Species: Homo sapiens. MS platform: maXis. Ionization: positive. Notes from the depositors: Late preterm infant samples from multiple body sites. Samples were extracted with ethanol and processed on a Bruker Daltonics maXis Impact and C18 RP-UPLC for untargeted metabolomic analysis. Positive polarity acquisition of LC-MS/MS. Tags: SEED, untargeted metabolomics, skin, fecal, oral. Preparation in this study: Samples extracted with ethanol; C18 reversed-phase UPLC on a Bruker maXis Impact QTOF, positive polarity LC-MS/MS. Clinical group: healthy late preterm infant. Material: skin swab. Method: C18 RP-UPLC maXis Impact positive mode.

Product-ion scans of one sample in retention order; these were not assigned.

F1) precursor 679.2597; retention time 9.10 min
{"masses": [117.0917, 337.1094, 338.1162, 364.3643, 365.1411, 366.1453, 367.1497, 381.3879, 382.3917, 645.6368, 646.6441, 663.6517, 677.4528], "heights": [2, 50, 11, 4, 100, 21, 3, 23, 4, 21, 9, 3, 7]}

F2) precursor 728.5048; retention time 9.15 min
{"masses": [621.4307, 725.5056, 725.8420, 725.9869, 726.1756, 726.5040, 726.8516, 728.5074], "heights": [2, 12, 18, 3, 12, 8, 2, 100]}

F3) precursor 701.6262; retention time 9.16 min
{"masses": [87.0483, 117.0918, 337.1051, 349.1848, 355.3055, 365.1437, 367.3022, 384.3327, 385.3348, 401.3587, 665.6094, 666.6088, 681.6039, 698.4826, 698.9752, 699.4818, 699.9814], "heights": [10, 9, 8, 6, 7, 19, 5, 100, 38, 67, 41, 15, 6, 30, 27, 54, 45]}

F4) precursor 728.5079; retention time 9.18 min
{"masses": [157.1240, 175.1352, 186.1235, 389.2551, 447.3076, 505.3433, 621.4256, 724.9915, 725.5020, 725.8360, 726.1750, 726.5076, 726.8526, 728.5058], "heights": [1, 1, 1, 1, 1, 1, 1, 1, 9, 10, 6, 3, 1, 100]}

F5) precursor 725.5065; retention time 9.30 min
{"masses": [175.0669, 337.1099, 447.3000, 505.3391, 667.3430, 679.4596, 723.4016, 725.5034], "heights": [9, 21, 11, 10, 14, 13, 62, 100]}

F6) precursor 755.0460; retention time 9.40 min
{"masses": [117.0923, 175.1321, 186.1236, 313.2014, 331.2046, 389.2548, 447.3044, 505.3434, 563.3782, 621.4292, 679.4679, 737.4993, 752.5279], "heights": [69, 100, 44, 48, 43, 95, 88, 76, 55, 54, 81, 60, 45]}

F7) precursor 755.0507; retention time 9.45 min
{"masses": [117.0927, 186.1274, 389.2600, 505.3473, 563.3772, 621.4323, 679.4674], "heights": [57, 57, 69, 58, 100, 63, 49]}

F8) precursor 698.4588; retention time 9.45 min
{"masses": [227.1304, 337.1075, 384.3306, 675.4507, 675.9602, 698.4594], "heights": [6, 5, 10, 12, 5, 100]}

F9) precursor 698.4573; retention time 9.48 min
{"masses": [337.1084, 384.3296, 401.3555, 424.3708, 675.4568, 680.6659, 698.4616], "heights": [6, 10, 7, 6, 8, 5, 100]}

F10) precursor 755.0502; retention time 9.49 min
{"masses": [175.1342, 337.1078, 737.5156], "heights": [52, 100, 60]}

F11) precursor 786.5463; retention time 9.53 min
{"masses": [337.1079, 786.5467], "heights": [3, 100]}

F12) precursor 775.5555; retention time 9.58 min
{"masses": [115.0781, 117.0920, 157.1062, 157.1239, 175.1345, 233.1771, 313.2023, 331.2143, 389.2555, 390.2603, 447.2980, 448.2991, 503.3235, 505.3392, 506.3465, 563.3784, 564.3897, 621.4282, 679.4646, 680.4748, 737.5130, 738.5074], "heights": [17, 96, 18, 23, 46, 30, 19, 32, 77, 17, 100, 27, 17, 86, 27, 70, 22, 66, 34, 17, 47, 18]}

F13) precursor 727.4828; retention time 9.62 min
{"masses": [87.0442, 108.0867, 117.0908, 137.1115, 175.1317, 591.3719, 621.4251, 704.4751, 704.9725, 725.5006, 725.8335, 727.4803], "heights": [8, 5, 10, 7, 8, 5, 5, 5, 8, 33, 22, 100]}

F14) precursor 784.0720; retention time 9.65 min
{"masses": [117.0914, 175.1374, 186.1250, 337.1057, 389.2542, 447.2992, 505.3437, 563.3837, 621.4131, 622.4356, 725.4896], "heights": [71, 47, 53, 84, 59, 72, 56, 78, 53, 58, 100]}

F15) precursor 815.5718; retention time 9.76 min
{"masses": [215.1459, 337.1042, 338.1063, 389.2611, 445.2832, 447.3123, 505.3330, 563.3682, 795.5594, 815.5662], "heights": [2, 3, 1, 1, 1, 2, 2, 1, 2, 100]}

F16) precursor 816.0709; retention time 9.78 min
{"masses": [186.1198, 215.1506, 337.1106, 389.2593, 447.3017, 505.3467, 563.3790, 621.4176, 622.4348, 679.4714, 737.5009, 795.5524, 814.5603, 816.0697], "heights": [1, 1, 3, 1, 1, 1, 2, 2, 1, 1, 1, 1, 9, 100]}

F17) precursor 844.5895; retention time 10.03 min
{"masses": [115.0793, 313.1933, 337.1104, 563.3805, 621.4238, 679.4609, 737.5186, 844.5873], "heights": [2, 2, 3, 2, 2, 2, 2, 100]}

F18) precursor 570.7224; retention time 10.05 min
{"masses": [203.0957, 337.1011, 570.7220], "heights": [6, 6, 100]}

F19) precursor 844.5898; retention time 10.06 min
{"masses": [337.1118, 621.4247, 844.5892], "heights": [9, 3, 100]}

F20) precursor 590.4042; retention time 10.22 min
{"masses": [117.0900, 174.0733, 204.0967, 232.1166, 233.1107, 251.0588, 587.5557, 590.4035], "heights": [2, 4, 3, 3, 2, 2, 2, 100]}

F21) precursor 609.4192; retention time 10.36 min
{"masses": [232.1161, 389.2468, 609.4161], "heights": [4, 5, 100]}

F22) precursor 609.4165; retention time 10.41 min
{"masses": [117.0931, 203.0951, 215.1468, 233.1127, 351.2276, 438.2917, 447.2958, 505.3416, 603.4116, 609.4164], "heights": [2, 1, 1, 1, 2, 2, 2, 2, 2, 100]}

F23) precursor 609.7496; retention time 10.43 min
{"masses": [174.0703, 175.0752, 175.1338, 365.1405, 389.2633, 447.2946, 496.3298, 505.3384, 609.7493], "heights": [2, 2, 2, 1, 2, 1, 1, 2, 100]}

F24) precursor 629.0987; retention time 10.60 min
{"masses": [115.0719, 117.0910, 228.8807, 232.1185, 286.8847, 409.2652, 447.2945, 621.4079, 629.0961], "heights": [2, 4, 2, 3, 3, 2, 3, 2, 100]}

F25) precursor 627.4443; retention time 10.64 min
{"masses": [117.0924, 155.0783, 175.1343, 203.0939, 232.1191, 380.2437, 389.2533, 409.2630, 438.2986, 447.2957, 467.3095, 496.3369, 505.3418, 542.0183, 563.3826, 564.3881, 621.4117, 622.4204, 624.0378, 624.3795, 625.0413, 625.3923], "heights": [15, 10, 10, 11, 10, 10, 17, 15, 9, 11, 11, 14, 16, 14, 12, 7, 16, 10, 100, 11, 29, 8]}

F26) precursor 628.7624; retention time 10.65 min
{"masses": [99.0802, 117.0915, 174.0766, 203.0978, 204.0941, 232.1175, 233.1196, 261.1310, 380.7487, 389.2567, 409.2623, 423.1926, 438.2962, 438.7983, 447.2938, 467.3069, 496.3332, 505.3411, 563.3823, 621.4288, 625.0303, 628.7629], "heights": [1, 2, 2, 1, 1, 3, 1, 1, 1, 3, 1, 1, 1, 1, 2, 1, 1, 2, 2, 2, 1, 100]}

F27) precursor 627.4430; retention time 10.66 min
{"masses": [155.0793, 174.0692, 175.0688, 232.1157, 233.1143, 249.0651, 255.1600, 380.2441, 389.2458, 438.2909, 438.7934, 447.2969, 505.3387, 506.3333, 542.0152, 560.0334, 563.3803, 621.4294, 622.4193, 624.0385, 624.3727, 625.0375], "heights": [20, 8, 9, 15, 16, 10, 8, 8, 13, 8, 10, 13, 12, 9, 9, 9, 11, 17, 8, 100, 11, 16]}

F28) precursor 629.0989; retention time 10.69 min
{"masses": [174.0712, 175.1329, 197.1172, 209.0407, 232.1163, 233.1779, 261.1337, 286.8874, 331.2173, 380.2457, 389.2539, 409.2666, 447.2956, 467.3084, 467.8092, 496.3289, 496.8378, 505.3419, 563.3809, 621.4183, 622.4105, 629.0976], "heights": [1, 1, 1, 1, 2, 1, 1, 2, 1, 1, 1, 1, 2, 1, 1, 2, 1, 3, 2, 1, 1, 100]}

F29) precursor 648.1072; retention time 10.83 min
{"masses": [117.0927, 175.1310, 337.1035, 338.1107, 351.7296, 409.2704, 447.3004, 467.3040, 505.3392, 563.3831, 621.4221, 648.1108], "heights": [4, 2, 30, 4, 2, 3, 3, 3, 4, 2, 3, 100]}

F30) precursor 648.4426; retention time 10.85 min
{"masses": [117.0902, 175.0661, 175.1361, 204.0951, 232.1174, 337.1093, 338.1120, 351.2314, 380.2579, 409.7757, 438.2871, 438.8021, 447.2950, 467.3083, 467.8150, 496.3446, 506.3439, 563.3787, 564.3752, 621.4263, 622.4236, 648.4443], "heights": [2, 2, 2, 2, 1, 23, 3, 2, 3, 2, 4, 2, 3, 2, 2, 2, 2, 2, 2, 4, 2, 100]}

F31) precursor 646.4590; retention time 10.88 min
{"masses": [117.0895, 157.1331, 174.0754, 175.1333, 186.1260, 337.1077, 371.2417, 380.2486, 380.7474, 389.2532, 409.2674, 409.7710, 438.7908, 439.2943, 447.2978, 448.2998, 467.3028, 496.3292, 505.3358, 525.3493, 563.3814, 621.4263], "heights": [32, 30, 45, 42, 40, 100, 43, 51, 31, 53, 42, 37, 33, 34, 78, 29, 33, 47, 45, 40, 36, 77]}

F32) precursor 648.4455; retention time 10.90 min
{"masses": [174.0719, 175.1339, 313.2026, 337.1062, 338.1111, 371.2424, 389.2517, 409.2756, 409.7747, 438.2909, 447.2943, 467.3114, 467.8123, 496.8378, 505.3363, 525.3521, 525.8524, 563.3795, 597.3132, 621.4221, 622.4276, 648.4442], "heights": [2, 2, 2, 10, 2, 1, 3, 1, 1, 2, 2, 1, 1, 1, 2, 1, 1, 3, 1, 3, 1, 100]}

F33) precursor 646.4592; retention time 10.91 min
{"masses": [117.0907, 174.0733, 186.1252, 233.1729, 313.2012, 337.1065, 351.2267, 380.2560, 389.2526, 409.2671, 409.7728, 438.2866, 438.7903, 447.2935, 467.3147, 496.3343, 496.8381, 505.3389, 525.3477, 563.3753, 583.3989, 621.4254], "heights": [46, 29, 35, 33, 27, 100, 27, 36, 58, 61, 27, 39, 49, 82, 35, 31, 34, 25, 46, 54, 26, 68]}

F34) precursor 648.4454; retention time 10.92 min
{"masses": [117.0904, 174.0716, 175.1325, 186.1233, 337.1076, 338.1118, 351.2227, 380.2458, 389.2511, 409.2679, 438.2918, 447.2964, 448.2968, 467.3111, 467.8056, 496.3334, 505.3365, 525.8499, 563.3871, 564.3760, 621.4286, 648.4442], "heights": [2, 1, 1, 1, 10, 1, 1, 1, 3, 3, 4, 3, 1, 2, 1, 1, 2, 1, 1, 1, 2, 100]}

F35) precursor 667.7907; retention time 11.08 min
{"masses": [117.0922, 249.0655, 322.2069, 331.2121, 371.2405, 380.2533, 380.7503, 389.2553, 409.2719, 409.7741, 429.2826, 438.2901, 438.7881, 447.2947, 448.2949, 496.3263, 496.8380, 505.3309, 554.3704, 563.3839, 621.4183, 667.7905], "heights": [3, 2, 2, 2, 3, 4, 3, 5, 3, 2, 2, 4, 3, 4, 2, 3, 2, 4, 2, 5, 4, 100]}

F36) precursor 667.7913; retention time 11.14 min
{"masses": [117.0927, 186.1234, 233.1761, 273.1768, 322.2027, 342.2193, 371.2416, 380.2474, 380.7444, 389.2545, 409.2698, 409.7740, 438.2904, 447.2946, 467.3120, 467.8123, 496.8353, 505.3377, 525.3551, 563.3768, 621.4243, 667.7912], "heights": [2, 2, 2, 1, 1, 1, 2, 4, 1, 3, 3, 2, 3, 4, 3, 1, 2, 2, 2, 2, 3, 100]}

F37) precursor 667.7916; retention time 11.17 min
{"masses": [174.0729, 175.1347, 331.2115, 342.2221, 351.2321, 380.2481, 389.2489, 409.2642, 409.7724, 438.2920, 447.2981, 448.3018, 467.3122, 467.8128, 496.3329, 496.8327, 505.3343, 525.3550, 554.3775, 563.3763, 621.4205, 667.7906], "heights": [1, 2, 2, 2, 2, 2, 3, 2, 2, 3, 4, 1, 3, 1, 3, 1, 3, 2, 1, 3, 3, 100]}

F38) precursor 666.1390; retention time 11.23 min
{"masses": [117.0913, 175.1329, 186.1234, 313.1954, 351.2229, 371.2436, 380.2523, 389.2482, 409.2708, 409.7705, 438.2866, 438.7807, 447.2956, 467.3151, 467.8151, 496.3265, 496.8284, 505.3374, 525.3511, 563.3817, 621.4196, 663.4579], "heights": [48, 47, 65, 41, 34, 40, 60, 78, 87, 38, 46, 41, 100, 90, 78, 61, 47, 71, 38, 99, 75, 35]}

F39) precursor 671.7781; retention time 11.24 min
{"masses": [174.0725, 209.0363, 249.0694, 286.8812, 288.8825, 365.1452, 423.1905, 481.2300, 563.3825, 621.4128, 655.3533, 667.7921, 668.1266, 668.4604, 668.7962, 669.1298, 669.3211, 669.4505, 669.8036, 669.9371], "heights": [3, 3, 3, 4, 3, 3, 3, 3, 4, 4, 3, 13, 100, 75, 34, 10, 4, 5, 3, 4]}

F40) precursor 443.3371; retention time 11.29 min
{"masses": [264.1048, 352.6820, 353.1826, 353.6740, 354.1753, 354.6836, 403.2091, 441.3288, 443.3373], "heights": [4, 36, 12, 17, 9, 9, 4, 4, 100]}

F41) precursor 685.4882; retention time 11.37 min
{"masses": [331.2159, 337.1058, 351.2279, 380.2513, 389.2395, 409.2752, 409.7759, 438.2880, 438.8025, 447.2985, 467.3052, 467.8156, 496.3343, 505.3359, 525.3585, 563.3760, 621.4266, 679.4605], "heights": [32, 53, 34, 100, 63, 65, 42, 76, 49, 68, 56, 74, 98, 69, 45, 67, 66, 75]}

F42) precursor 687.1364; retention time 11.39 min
{"masses": [331.2100, 380.2485, 389.2532, 408.2637, 409.2762, 409.7650, 438.2946, 438.7839, 447.2964, 467.3084, 467.8050, 487.3299, 496.3324, 505.3398, 525.3550, 554.8666, 563.3767, 621.4218, 622.4193, 679.4645, 680.4575, 687.1379], "heights": [2, 4, 3, 2, 3, 2, 3, 3, 2, 4, 2, 2, 4, 2, 3, 2, 3, 3, 2, 4, 2, 100]}

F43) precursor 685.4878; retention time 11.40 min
{"masses": [175.1327, 244.1669, 313.2017, 337.1089, 342.2230, 380.7513, 389.2517, 409.2734, 438.2861, 438.8008, 447.2965, 467.3082, 467.8141, 496.3302, 496.8280, 505.3391, 525.3464, 563.3776, 564.3731, 621.4227, 679.4633, 680.4656], "heights": [46, 46, 49, 54, 43, 45, 90, 97, 90, 56, 100, 61, 49, 72, 61, 94, 60, 83, 45, 73, 94, 53]}

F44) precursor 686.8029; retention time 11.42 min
{"masses": [117.0917, 157.1081, 186.1276, 313.2051, 351.2264, 380.2504, 389.2514, 409.2618, 409.7657, 438.2903, 447.2936, 467.3084, 496.3275, 496.8357, 505.3330, 525.3561, 563.3802, 621.4209, 622.4207, 679.4694, 680.4625, 686.8031], "heights": [3, 2, 3, 2, 2, 3, 4, 4, 3, 3, 5, 3, 3, 2, 6, 3, 3, 4, 2, 4, 2, 100]}

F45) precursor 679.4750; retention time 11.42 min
{"masses": [117.0905, 175.1325, 322.2112, 337.1062, 351.2234, 365.1374, 366.1401, 380.2451, 389.2526, 409.2702, 438.2887, 438.7912, 447.2954, 467.3125, 467.8097, 496.3274, 496.8307, 505.3400, 525.3503, 554.3725, 563.3765, 677.4101], "heights": [10, 9, 9, 43, 13, 100, 27, 17, 9, 16, 18, 11, 18, 18, 15, 18, 9, 11, 11, 21, 9, 11]}

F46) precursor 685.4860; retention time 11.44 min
{"masses": [117.0934, 175.1344, 186.1245, 337.1133, 351.2257, 351.7316, 371.2372, 380.2499, 389.2519, 409.2667, 438.2910, 438.7909, 447.2982, 467.3106, 467.8125, 496.3340, 496.8339, 505.3329, 525.3487, 563.3808, 621.4222, 679.4678], "heights": [39, 44, 31, 44, 31, 29, 30, 100, 71, 40, 74, 41, 84, 55, 44, 52, 32, 67, 36, 59, 59, 72]}

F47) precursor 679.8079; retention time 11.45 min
{"masses": [117.0944, 175.1337, 337.1063, 338.1103, 342.2275, 351.2305, 365.1373, 366.1396, 380.2498, 389.2531, 409.2668, 409.7699, 438.2886, 438.7873, 447.2979, 467.3100, 467.8161, 496.3330, 505.3325, 525.3524, 563.3791, 677.4116], "heights": [18, 15, 81, 12, 11, 11, 100, 30, 20, 21, 32, 15, 25, 12, 35, 31, 15, 28, 17, 15, 17, 18]}

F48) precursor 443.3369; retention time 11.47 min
{"masses": [315.0957, 352.6782, 389.1675, 399.2374, 443.3359], "heights": [5, 9, 5, 5, 100]}

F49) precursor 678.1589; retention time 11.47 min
{"masses": [186.1294, 313.1993, 337.1077, 365.1380, 366.1411, 380.2458, 389.2528, 409.2643, 409.7732, 438.2870, 438.7946, 447.2946, 448.2979, 467.3082, 467.8125, 496.3284, 496.8386, 505.3358, 525.3493, 563.3729, 612.4112, 621.4262], "heights": [9, 9, 40, 100, 22, 21, 11, 17, 9, 21, 12, 13, 8, 20, 10, 10, 14, 15, 14, 9, 8, 11]}

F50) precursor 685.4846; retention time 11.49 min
{"masses": [117.0911, 313.1994, 337.1070, 351.2236, 380.2496, 389.2496, 409.2679, 409.7702, 438.2890, 438.7871, 447.2927, 467.3104, 467.8111, 496.3308, 496.8349, 505.3324, 525.3458, 525.8514, 563.3799, 621.4294, 679.4611, 680.4734], "heights": [67, 36, 37, 40, 60, 71, 57, 45, 100, 34, 79, 76, 54, 68, 46, 70, 75, 43, 72, 53, 85, 46]}

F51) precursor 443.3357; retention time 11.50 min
{"masses": [117.9575, 315.1028, 389.1723, 399.2348, 441.3222, 443.3343], "heights": [5, 4, 6, 5, 6, 100]}

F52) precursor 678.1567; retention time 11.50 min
{"masses": [115.0751, 117.0895, 337.1071, 338.1122, 351.2234, 365.1384, 366.1371, 371.2411, 380.2502, 389.2574, 409.2705, 409.7617, 438.2892, 447.2943, 467.3124, 467.8077, 496.3347, 496.8362, 505.3305, 554.3718, 563.3736, 621.4203], "heights": [12, 14, 74, 13, 17, 100, 23, 13, 23, 21, 21, 11, 32, 23, 22, 12, 27, 16, 16, 14, 12, 15]}

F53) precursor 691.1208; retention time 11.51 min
{"masses": [209.0339, 232.1172, 621.4239, 679.4648, 686.8139, 687.1376, 687.4730, 687.8043, 688.1412, 688.4803, 688.8182], "heights": [2, 3, 2, 3, 3, 13, 100, 82, 33, 11, 2]}

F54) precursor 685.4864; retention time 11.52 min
{"masses": [117.0905, 186.1250, 351.2260, 380.2470, 389.2509, 409.2713, 409.7728, 438.2865, 438.7900, 447.2953, 448.2975, 467.3108, 467.8170, 496.3348, 496.8357, 505.3363, 525.3508, 525.8531, 563.3775, 583.3935, 621.4204, 679.4640], "heights": [34, 42, 54, 56, 47, 66, 36, 62, 48, 91, 37, 82, 48, 36, 38, 79, 50, 33, 51, 36, 51, 100]}

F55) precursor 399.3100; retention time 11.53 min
{"masses": [115.9644, 117.9587, 133.9751, 399.3096], "heights": [6, 6, 11, 100]}

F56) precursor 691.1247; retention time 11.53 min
{"masses": [365.1401, 679.4687, 687.1359, 687.4719, 687.8086, 688.1412, 688.4775, 688.8051], "heights": [2, 2, 11, 100, 73, 38, 11, 3]}

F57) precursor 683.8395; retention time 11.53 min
{"masses": [117.0914, 313.2007, 337.1073, 351.2253, 365.1397, 366.1375, 371.2433, 380.2501, 389.2566, 409.2693, 409.7714, 438.2893, 447.2947, 467.3067, 496.3309, 505.3422, 525.3505, 554.8762, 563.3777, 621.4186, 679.4698, 680.4696], "heights": [43, 33, 45, 37, 52, 40, 33, 57, 36, 64, 33, 100, 84, 67, 60, 83, 33, 48, 72, 65, 73, 40]}

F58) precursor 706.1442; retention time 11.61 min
{"masses": [232.1143, 365.1386, 366.1393, 409.2765, 505.3390, 690.4642, 706.1469], "heights": [7, 100, 19, 7, 7, 7, 74]}

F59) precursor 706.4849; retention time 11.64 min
{"masses": [365.1391, 366.1385, 380.2396, 389.2540, 409.2691, 438.2849, 447.2971, 467.3148, 505.3290, 525.3517, 525.8627, 583.8950, 621.4224, 679.4653, 706.4845], "heights": [56, 10, 3, 5, 6, 5, 4, 7, 5, 6, 4, 3, 5, 5, 100]}

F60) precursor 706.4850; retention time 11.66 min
{"masses": [117.0916, 244.1658, 342.2240, 351.2361, 365.1371, 366.1409, 380.2639, 380.7504, 389.2493, 409.2681, 409.7703, 438.2905, 438.7889, 447.2936, 467.3125, 467.8167, 496.3322, 505.3391, 525.8508, 621.4164, 679.4766, 706.4848], "heights": [4, 2, 3, 3, 32, 7, 3, 3, 3, 3, 5, 4, 2, 5, 4, 3, 6, 5, 2, 4, 5, 100]}
